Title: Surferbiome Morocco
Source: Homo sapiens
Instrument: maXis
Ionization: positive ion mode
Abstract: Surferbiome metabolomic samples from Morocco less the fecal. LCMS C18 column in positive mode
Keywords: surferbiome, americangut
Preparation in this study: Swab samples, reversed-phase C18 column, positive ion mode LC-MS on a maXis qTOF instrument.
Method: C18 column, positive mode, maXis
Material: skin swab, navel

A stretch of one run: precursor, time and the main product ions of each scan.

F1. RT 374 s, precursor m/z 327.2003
1. 97.067; 21
2. 105.072; 17
3. 109.066; 27
4. 111.078; 18
5. 118.079; 18
6. 127.075; 17
7. 171.010; 40
8. 172.022; 25
9. 181.128; 17
10. 213.058; 22
11. 227.077; 19
12. 271.139; 18
13. 291.233; 24
14. 327.201; 100

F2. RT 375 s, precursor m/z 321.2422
1. 107.087; 6
2. 109.103; 5
3. 117.066; 5
4. 133.103; 5
5. 137.138; 5
6. 153.170; 6
7. 179.144; 7
8. 212.180; 5
9. 217.195; 7
10. 245.233; 6
11. 263.240; 11
12. 281.249; 14
13. 282.256; 7
14. 321.243; 100

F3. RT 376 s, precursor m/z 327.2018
1. 85.107; 38
2. 91.053; 44
3. 106.074; 60
4. 109.103; 37
5. 117.058; 56
6. 131.109; 37
7. 159.013; 42
8. 169.015; 39
9. 185.030; 100
10. 185.094; 37
11. 263.241; 42
12. 285.159; 40
13. 310.312; 38
14. 327.204; 81

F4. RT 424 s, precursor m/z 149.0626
1. 77.914; 8
2. 105.037; 40
3. 116.970; 9
4. 124.968; 4
5. 149.062; 100

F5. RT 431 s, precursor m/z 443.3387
1. 109.103; 4
2. 159.119; 3
3. 173.097; 3
4. 201.127; 4
5. 222.145; 4
6. 233.084; 5
7. 255.186; 3
8. 285.182; 3
9. 315.101; 4
10. 366.327; 3
11. 425.344; 8
12. 427.356; 5
13. 441.325; 6
14. 443.344; 100

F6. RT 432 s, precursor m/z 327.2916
1. 109.104; 33
2. 111.119; 53
3. 125.097; 35
4. 195.188; 39
5. 281.288; 49
6. 282.305; 38
7. 287.186; 36
8. 308.299; 45
9. 309.237; 83
10. 310.276; 42
11. 312.275; 36
12. 325.199; 55
13. 325.270; 39
14. 327.292; 100

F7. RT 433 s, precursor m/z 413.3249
1. 104.874; 4
2. 125.064; 3
3. 133.071; 5
4. 163.149; 3
5. 205.199; 5
6. 266.229; 3
7. 275.281; 5
8. 286.267; 3
9. 304.307; 3
10. 327.882; 4
11. 395.369; 7
12. 411.305; 4
13. 411.364; 25
14. 413.325; 100

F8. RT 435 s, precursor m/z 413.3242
1. 113.100; 6
2. 133.068; 7
3. 163.080; 6
4. 178.129; 6
5. 199.154; 8
6. 211.148; 8
7. 227.132; 8
8. 228.227; 6
9. 276.276; 8
10. 299.253; 8
11. 393.362; 7
12. 411.315; 7
13. 411.366; 19
14. 413.327; 100

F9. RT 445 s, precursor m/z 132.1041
1. 86.099; 86
2. 87.102; 10
3. 101.053; 7
4. 106.017; 12
5. 111.024; 17
6. 113.071; 8
7. 115.034; 3
8. 128.962; 8
9. 132.105; 100

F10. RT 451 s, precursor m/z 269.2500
1. 83.085; 68
2. 95.087; 51
3. 125.092; 47
4. 133.084; 51
5. 135.123; 63
6. 137.137; 82
7. 153.123; 53
8. 157.103; 55
9. 167.148; 77
10. 181.162; 94
11. 213.189; 57
12. 233.230; 90
13. 251.239; 100
14. 252.241; 50

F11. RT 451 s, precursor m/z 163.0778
1. 105.036; 54
2. 106.043; 11
3. 114.962; 15
4. 118.969; 15
5. 163.079; 100

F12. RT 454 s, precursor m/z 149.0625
1. 89.040; 9
2. 105.037; 31
3. 106.037; 8
4. 116.980; 9
5. 121.105; 7
6. 128.132; 9
7. 139.036; 4
8. 149.063; 100

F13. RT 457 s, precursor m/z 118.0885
1. 113.994; 25
2. 118.089; 100

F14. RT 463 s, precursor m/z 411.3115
1. 121.105; 10
2. 125.099; 9
3. 149.127; 13
4. 183.143; 11
5. 186.114; 7
6. 201.169; 7
7. 243.185; 7
8. 246.026; 7
9. 315.218; 8
10. 355.320; 9
11. 377.355; 8
12. 393.352; 9
13. 409.327; 8
14. 411.309; 100

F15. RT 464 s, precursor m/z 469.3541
1. 95.088; 16
2. 109.105; 19
3. 139.076; 21
4. 157.087; 21
5. 167.108; 14
6. 239.147; 22
7. 393.356; 12
8. 415.051; 12
9. 425.338; 15
10. 449.382; 21
11. 450.391; 39
12. 451.427; 13
13. 453.341; 29
14. 469.350; 100

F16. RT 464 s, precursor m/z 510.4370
1. 109.106; 23
2. 133.087; 61
3. 139.076; 28
4. 149.058; 22
5. 189.167; 23
6. 210.118; 37
7. 283.182; 25
8. 325.278; 22
9. 339.300; 22
10. 491.344; 29
11. 493.416; 100
12. 494.421; 51
13. 495.374; 26
14. 510.432; 98

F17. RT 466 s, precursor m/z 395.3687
1. 97.106; 15
2. 119.088; 19
3. 132.110; 15
4. 146.113; 14
5. 150.066; 14
6. 159.116; 18
7. 161.138; 18
8. 196.125; 19
9. 199.148; 19
10. 255.217; 17
11. 289.292; 20
12. 377.328; 19
13. 393.343; 17
14. 395.369; 100

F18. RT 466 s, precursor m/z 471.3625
1. 87.061; 10
2. 123.117; 12
3. 135.117; 10
4. 150.144; 11
5. 191.183; 12
6. 203.185; 13
7. 217.200; 10
8. 241.201; 11
9. 359.748; 10
10. 427.357; 15
11. 453.338; 15
12. 469.288; 10
13. 469.350; 34
14. 471.365; 100

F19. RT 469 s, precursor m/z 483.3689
1. 81.073; 7
2. 97.069; 7
3. 111.121; 7
4. 137.143; 6
5. 171.106; 8
6. 183.211; 6
7. 207.106; 9
8. 222.146; 11
9. 228.132; 9
10. 237.233; 7
11. 355.317; 10
12. 421.325; 8
13. 481.352; 100
14. 483.370; 55

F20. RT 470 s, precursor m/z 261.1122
1. 88.116; 9
2. 123.084; 12
3. 165.134; 16
4. 165.175; 12
5. 178.126; 8
6. 194.979; 14
7. 206.949; 8
8. 208.160; 15
9. 209.151; 9
10. 219.098; 9
11. 227.169; 25
12. 243.123; 6
13. 245.229; 8
14. 261.112; 100

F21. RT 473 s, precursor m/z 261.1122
1. 99.041; 10
2. 161.097; 7
3. 165.091; 9
4. 165.129; 8
5. 214.133; 12
6. 215.120; 9
7. 217.116; 10
8. 217.151; 9
9. 223.076; 7
10. 229.198; 7
11. 244.125; 6
12. 251.771; 1
13. 259.228; 7
14. 261.112; 100

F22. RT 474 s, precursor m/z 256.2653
1. 89.062; 8
2. 95.090; 6
3. 97.104; 5
4. 99.079; 5
5. 103.077; 7
6. 104.079; 6
7. 105.035; 10
8. 105.073; 7
9. 131.088; 6
10. 163.075; 13
11. 192.183; 5
12. 221.118; 5
13. 238.259; 6
14. 256.266; 100

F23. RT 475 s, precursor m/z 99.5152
1. 88.189; 75
2. 97.012; 100
3. 98.010; 83
4. 99.515; 72

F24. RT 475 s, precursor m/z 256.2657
1. 75.045; 12
2. 81.073; 10
3. 97.065; 12
4. 111.116; 9
5. 135.117; 10
6. 153.128; 11
7. 167.148; 9
8. 183.073; 11
9. 200.185; 11
10. 219.148; 9
11. 237.147; 10
12. 237.229; 10
13. 239.148; 10
14. 256.266; 100

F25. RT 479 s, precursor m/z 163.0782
1. 86.033; 23
2. 104.990; 22
3. 105.036; 53
4. 106.047; 29
5. 116.961; 12
6. 163.079; 100

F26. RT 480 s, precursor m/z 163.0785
1. 105.035; 59
2. 145.104; 50
3. 149.964; 4
4. 163.077; 100

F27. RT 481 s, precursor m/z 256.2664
1. 81.074; 12
2. 85.101; 10
3. 97.066; 11
4. 105.033; 10
5. 117.095; 10
6. 150.064; 10
7. 163.077; 16
8. 164.152; 11
9. 178.174; 10
10. 237.230; 10
11. 238.253; 14
12. 239.258; 11
13. 240.141; 12
14. 256.264; 100

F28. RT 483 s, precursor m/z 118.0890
1. 117.956; 7
2. 118.058; 17
3. 118.089; 100
4. 118.113; 14

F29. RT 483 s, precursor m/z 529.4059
1. 95.091; 17
2. 107.092; 16
3. 113.086; 15
4. 148.042; 15
5. 167.115; 17
6. 222.089; 15
7. 227.129; 22
8. 292.989; 16
9. 468.380; 20
10. 495.396; 22
11. 497.378; 16
12. 509.397; 23
13. 526.372; 22
14. 529.406; 100

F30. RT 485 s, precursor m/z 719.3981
1. 155.077; 6
2. 169.133; 6
3. 227.128; 15
4. 337.102; 8
5. 483.372; 8
6. 511.396; 7
7. 513.373; 8
8. 563.403; 6
9. 619.472; 6
10. 639.508; 7
11. 677.096; 7
12. 716.497; 6
13. 717.484; 15
14. 719.396; 100

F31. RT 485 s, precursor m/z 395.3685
1. 95.090; 25
2. 97.101; 13
3. 102.931; 14
4. 145.103; 30
5. 157.104; 19
6. 159.118; 26
7. 185.137; 30
8. 199.150; 14
9. 267.112; 15
10. 299.272; 17
11. 376.347; 20
12. 377.326; 20
13. 393.360; 19
14. 395.369; 100

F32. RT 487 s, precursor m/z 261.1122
1. 95.088; 11
2. 140.119; 13
3. 156.837; 10
4. 167.109; 7
5. 171.061; 11
6. 182.085; 7
7. 202.141; 14
8. 224.134; 2
9. 245.210; 11
10. 261.114; 100

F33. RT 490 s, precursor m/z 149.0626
1. 105.037; 32
2. 116.976; 12
3. 117.976; 13
4. 149.063; 100

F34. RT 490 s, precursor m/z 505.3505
1. 97.103; 5
2. 109.099; 6
3. 133.091; 6
4. 150.990; 6
5. 170.994; 6
6. 243.172; 5
7. 261.206; 6
8. 368.369; 7
9. 463.361; 12
10. 467.363; 11
11. 487.425; 5
12. 488.426; 6
13. 502.353; 5
14. 505.349; 100

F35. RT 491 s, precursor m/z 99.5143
1. 97.010; 73
2. 99.513; 100

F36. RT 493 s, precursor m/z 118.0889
1. 102.107; 13
2. 114.962; 8
3. 118.088; 100

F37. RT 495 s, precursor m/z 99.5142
1. 99.511; 100

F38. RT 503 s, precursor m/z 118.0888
1. 76.027; 14
2. 118.088; 100

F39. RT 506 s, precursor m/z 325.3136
1. 85.105; 86
2. 120.082; 100
3. 133.089; 83
4. 143.104; 94
5. 178.129; 65
6. 206.192; 71
7. 207.183; 79
8. 209.114; 79
9. 211.177; 72
10. 222.204; 73
11. 227.210; 71
12. 266.794; 86
13. 306.983; 71
14. 323.149; 85

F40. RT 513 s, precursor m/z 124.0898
1. 84.048; 12
2. 124.089; 100

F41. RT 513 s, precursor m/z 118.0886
1. 97.075; 7
2. 118.090; 100

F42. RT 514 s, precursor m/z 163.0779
1. 84.933; 3
2. 105.036; 33
3. 106.035; 25
4. 109.931; 10
5. 114.960; 23
6. 133.955; 16
7. 144.977; 23
8. 145.955; 13
9. 146.157; 3
10. 163.079; 100

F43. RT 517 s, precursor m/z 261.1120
1. 149.101; 5
2. 207.138; 8
3. 220.108; 11
4. 225.151; 12
5. 227.168; 6
6. 227.189; 7
7. 254.884; 7
8. 257.866; 6
9. 261.113; 100

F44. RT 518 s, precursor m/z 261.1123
1. 155.008; 4
2. 165.129; 6
3. 206.203; 9
4. 211.234; 8
5. 220.878; 6
6. 222.109; 5
7. 227.126; 3
8. 231.866; 7
9. 242.184; 8
10. 251.257; 5
11. 261.113; 100

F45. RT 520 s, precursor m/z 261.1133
1. 94.073; 8
2. 99.050; 14
3. 122.952; 10
4. 151.125; 9
5. 179.096; 9
6. 189.096; 11
7. 203.152; 8
8. 225.147; 3
9. 241.045; 8
10. 244.843; 7
11. 261.115; 100

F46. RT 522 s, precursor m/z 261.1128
1. 113.039; 5
2. 139.078; 6
3. 167.073; 4
4. 167.987; 1
5. 172.121; 6
6. 176.113; 5
7. 183.144; 5
8. 217.105; 5
9. 225.153; 4
10. 244.162; 6
11. 245.135; 5
12. 259.136; 5
13. 261.113; 100

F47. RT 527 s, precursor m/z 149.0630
1. 105.033; 46
2. 116.973; 16
3. 134.960; 12
4. 149.062; 100

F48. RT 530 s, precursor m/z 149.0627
1. 80.952; 10
2. 98.972; 14
3. 105.039; 14
4. 116.976; 8
5. 117.864; 4
6. 149.063; 100

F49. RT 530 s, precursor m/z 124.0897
1. 83.060; 5
2. 102.009; 4
3. 102.049; 2
4. 105.959; 6
5. 124.090; 100

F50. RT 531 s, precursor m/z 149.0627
1. 105.033; 21
2. 115.970; 9
3. 116.972; 16
4. 127.017; 6
5. 149.061; 100

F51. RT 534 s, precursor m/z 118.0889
1. 76.807; 12
2. 81.068; 9
3. 89.367; 8
4. 118.089; 100

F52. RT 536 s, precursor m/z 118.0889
1. 77.107; 2
2. 109.545; 26
3. 118.089; 100

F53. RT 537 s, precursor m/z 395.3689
1. 105.073; 38
2. 123.118; 39
3. 133.089; 25
4. 133.106; 39
5. 137.134; 27
6. 139.118; 25
7. 145.105; 25
8. 337.102; 27
9. 347.411; 25
10. 377.326; 29
11. 378.336; 38
12. 393.212; 42
13. 393.360; 27
14. 395.366; 100

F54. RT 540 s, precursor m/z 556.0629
1. 101.099; 28
2. 108.089; 38
3. 117.094; 100
4. 137.110; 37
5. 166.130; 30
6. 175.136; 46
7. 186.127; 25
8. 195.151; 36
9. 204.157; 24
10. 233.180; 23
11. 262.198; 28
12. 447.297; 24
13. 448.301; 24
14. 505.331; 30

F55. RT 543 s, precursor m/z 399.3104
1. 83.087; 11
2. 136.126; 10
3. 167.107; 13
4. 205.168; 8
5. 234.099; 7
6. 256.222; 8
7. 266.061; 8
8. 299.187; 8
9. 311.885; 10
10. 360.975; 8
11. 365.312; 8
12. 397.284; 9
13. 397.345; 13
14. 399.308; 100

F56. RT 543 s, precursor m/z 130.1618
1. 84.086; 1
2. 86.116; 1
3. 94.129; 1
4. 97.009; 1
5. 97.079; 1
6. 98.132; 1
7. 99.912; 1
8. 100.017; 1
9. 102.097; 1
10. 111.023; 6
11. 114.052; 2
12. 116.976; 1
13. 120.027; 2
14. 130.162; 100

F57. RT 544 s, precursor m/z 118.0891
1. 112.473; 27
2. 118.089; 100

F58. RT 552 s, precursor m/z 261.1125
1. 80.948; 6
2. 169.086; 8
3. 185.129; 12
4. 189.112; 7
5. 207.140; 7
6. 215.893; 6
7. 217.169; 6
8. 225.156; 6
9. 227.183; 7
10. 229.872; 7
11. 233.904; 6
12. 235.146; 7
13. 251.755; 8
14. 261.115; 100

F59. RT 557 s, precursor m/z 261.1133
1. 90.977; 6
2. 148.081; 9
3. 153.115; 6
4. 181.199; 5
5. 183.090; 5
6. 188.097; 8
7. 189.167; 7
8. 228.975; 6
9. 235.177; 9
10. 238.858; 6
11. 243.157; 4
12. 245.120; 6
13. 256.060; 8
14. 261.115; 100

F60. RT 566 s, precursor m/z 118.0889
1. 91.857; 18
2. 116.109; 15
3. 118.089; 100
